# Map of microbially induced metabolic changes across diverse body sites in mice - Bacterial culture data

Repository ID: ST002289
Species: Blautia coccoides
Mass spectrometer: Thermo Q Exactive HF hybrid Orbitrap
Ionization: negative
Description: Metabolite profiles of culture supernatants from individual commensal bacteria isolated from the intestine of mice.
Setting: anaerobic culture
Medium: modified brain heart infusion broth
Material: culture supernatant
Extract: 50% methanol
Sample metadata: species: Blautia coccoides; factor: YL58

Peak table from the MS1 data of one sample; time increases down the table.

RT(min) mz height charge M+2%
7.03 543.017 7.3e4 1 -
7.03 491.004 7.2e4 1 7
7.03 329.027 7.1e4 - -
7.03 261.040 5.9e4 1 36
7.03 429.152 5.0e4 1 -
7.03 293.050 4.2e4 - -
7.03 349.011 3.7e4 - -
7.03 497.139 3.5e4 - -
7.03 346.061 3.4e4 - -
7.03 558.991 3.4e4 - -
7.03 225.063 3.2e4 - -
7.03 611.004 3.0e4 - -
7.03 397.014 2.8e4 - -
7.03 565.127 2.6e4 - -
7.03 488.187 2.4e4 - -
7.03 626.978 2.4e4 - -
7.03 318.950 2.4e4 - -
7.03 416.998 2.3e4 - -
7.03 331.024 2.2e4 - -
7.03 129.975 2.2e4 - -
7.03 465.001 1.9e4 - -
7.03 678.992 1.9e4 - -
7.03 116.050 1.7e4 - -
7.03 484.985 1.4e4 - -
7.03 532.988 1.4e4 - -
7.03 277.014 1.4e4 - -
7.03 249.087 1.4e4 - -
7.03 438.991 1.4e4 - -
7.03 478.850 1.3e4 - -
7.03 633.114 1.3e4 - -
7.03 409.309 1.2e4 - -
7.03 506.977 1.2e4 - -
7.03 412.204 1.1e4 - -
7.03 480.975 1.1e4 - -
7.03 552.972 1.1e4 - -
7.04 309.024 1.9e4 - -
7.04 556.174 1.8e4 - -
7.04 345.001 1.7e4 - -
7.04 445.126 1.1e4 - -
7.04 324.906 1.1e4 - -
7.05 376.186 2.8e4 - -
7.05 112.979 1.2e4 - -
7.06 112.996 1.8e4 - -
7.06 112.977 1.7e4 - -
7.07 159.869 4.0e4 - -
7.07 249.807 2.2e4 - -
7.07 471.280 2.1e4 1 -
7.07 530.863 1.4e4 - -
7.08 151.996 1.6e4 - -
7.09 112.993 1.9e4 - -
7.09 301.119 1.1e4 - -
7.11 419.991 8.9e4 1 -
7.11 113.008 7.6e4 - -
7.11 367.978 4.4e4 1 -
7.11 361.960 2.8e4 - -
7.11 356.138 2.0e4 - -
7.11 341.975 1.3e4 - -
7.11 112.978 1.3e4 - -
7.11 321.927 1.0e4 - -
7.12 319.075 9.6e4 1 9
7.12 232.004 9.4e4 1 7
7.12 293.973 7.9e4 1 7
7.12 401.196 7.2e4 1 -
7.12 487.979 5.1e4 1 -
7.12 435.965 3.8e4 1 -
7.12 387.062 2.4e4 - -
7.12 555.966 2.2e4 - -
7.12 455.049 1.5e4 - -
7.12 273.988 1.3e4 - -
7.12 623.953 1.1e4 - -
7.13 299.113 8.0e4 1 -
7.13 206.001 3.9e4 - -
7.13 299.991 3.6e4 - -
7.13 429.216 2.7e4 1 -
7.13 429.947 2.3e4 - -
7.13 503.952 2.3e4 - -
7.13 397.018 2.2e4 - -
7.13 345.119 2.0e4 - -
7.13 288.122 1.8e4 - -
7.13 100.040 1.4e4 - -
7.13 149.042 1.4e4 - -
7.13 260.056 1.3e4 - -
7.13 217.029 1.2e4 - -
7.13 646.255 1.1e4 - -
7.13 448.164 1.1e4 - -
7.14 159.869 3.9e4 - -
7.14 571.940 1.6e4 - -
7.15 420.072 3.3e4 - -
7.15 551.317 2.1e4 - -
7.15 299.918 1.7e4 - -
7.15 112.977 1.7e4 - -
7.15 343.197 1.6e4 - -
7.15 112.995 1.6e4 - -
7.15 497.934 1.5e4 - -
7.15 188.035 1.1e4 - -
7.16 466.077 7.6e4 - -
7.16 352.085 3.6e4 - -
7.16 414.064 3.1e4 - -
7.16 318.148 2.9e4 1 -
7.16 399.090 1.5e4 - -
7.16 248.079 1.5e4 - -
7.16 373.175 1.4e4 - -
7.17 482.051 2.0e4 - -
7.17 191.928 1.7e4 - -
7.17 112.993 1.3e4 - -
7.17 112.995 1.2e4 - -
7.18 112.963 7.1e4 - -
7.18 364.186 3.0e4 1 -
7.18 239.103 1.5e4 - -
7.18 215.055 1.1e4 - -
7.20 188.932 4.8e4 - -
7.20 342.875 2.1e4 - -
7.20 400.086 1.9e4 - -
7.21 316.737 4.2e4 - -
7.22 249.807 5.3e4 - -
7.22 328.902 1.2e4 - -
7.23 261.123 4.2e4 - -
7.23 318.736 2.0e4 - -
7.23 305.035 1.7e4 - -
7.23 286.103 1.2e4 - -
7.24 351.040 5.5e4 1 -
7.24 419.028 2.3e4 - -
7.24 185.056 2.1e4 - -
7.24 299.027 1.6e4 - -
7.24 470.223 1.2e4 - -
7.26 113.008 5.6e4 - -
7.26 402.116 3.4e4 1 -
7.26 384.173 1.6e4 - -
7.26 228.797 1.4e4 - -
7.26 320.160 1.4e4 - -
7.26 238.130 1.2e4 - -
7.27 316.186 7.9e4 1 -
7.27 277.118 1.8e4 - -
7.28 102.948 9.4e4 - -
7.29 521.184 3.8e4 1 -
7.29 144.943 2.9e4 - -
7.29 226.799 2.1e4 - -
7.29 391.197 2.0e4 1 -
7.31 224.802 1.0e5 - -
7.31 311.048 4.6e4 1 -
7.31 105.960 3.8e4 - -
7.31 357.213 1.7e4 - -
7.32 159.869 8.0e4 - -
7.32 431.228 3.3e4 1 -
7.32 333.030 3.0e4 1 -
7.32 422.150 1.6e4 - -
7.32 265.043 1.4e4 - -
7.32 68.014 1.1e4 - -
7.33 105.989 6.5e4 - -
7.33 354.163 5.7e4 1 -
7.33 192.928 3.9e4 - -
7.33 372.212 3.7e4 1 -
7.33 226.801 3.4e4 - -
7.33 300.134 1.9e4 - -
7.33 240.098 1.5e4 - -
7.33 599.317 1.2e4 1 -
7.33 430.027 1.2e4 - -
7.34 331.103 7.2e4 - -
7.34 85.999 1.2e4 - -
7.36 318.148 1.3e4 - -
7.37 231.134 5.8e4 1 -
7.37 358.197 2.8e4 1 -
7.37 333.074 2.7e4 - -
7.37 121.913 1.7e4 - -
7.37 378.165 1.4e4 - -
7.37 397.975 1.2e4 - -
7.38 146.082 3.4e4 - -
7.38 329.988 2.2e4 - -
7.38 272.160 2.1e4 - -
7.38 235.108 2.0e4 - -
7.38 342.177 1.6e4 - -
7.38 214.069 1.2e4 - -
7.39 255.131 7.7e4 1 -
7.39 252.045 3.4e4 - -
7.39 320.032 2.1e4 - -
7.39 257.161 1.7e4 - -
7.39 287.955 1.2e4 - -
7.39 283.957 1.2e4 - -
7.39 83.025 1.0e4 - -
7.41 332.014 7.0e4 1 6
7.41 384.027 5.9e4 1 -
7.41 325.995 5.4e4 1 7
7.41 238.024 2.8e4 - -
7.41 270.035 2.8e4 - -
7.41 400.001 2.5e4 - -
7.41 202.048 2.1e4 - -
7.41 156.063 1.9e4 - -
7.41 452.014 1.8e4 - -
7.41 289.955 1.7e4 - -
7.41 142.981 1.7e4 - -
7.41 397.068 1.6e4 - -
7.41 228.084 1.5e4 - -
7.41 303.166 1.4e4 - -
7.41 306.011 1.3e4 - -
7.41 467.988 1.3e4 - -
7.41 194.891 1.2e4 - -
7.41 279.134 1.1e4 - -
7.41 286.956 1.1e4 - -
7.41 432.244 1.1e4 - -
7.42 383.121 9.3e4 1 -
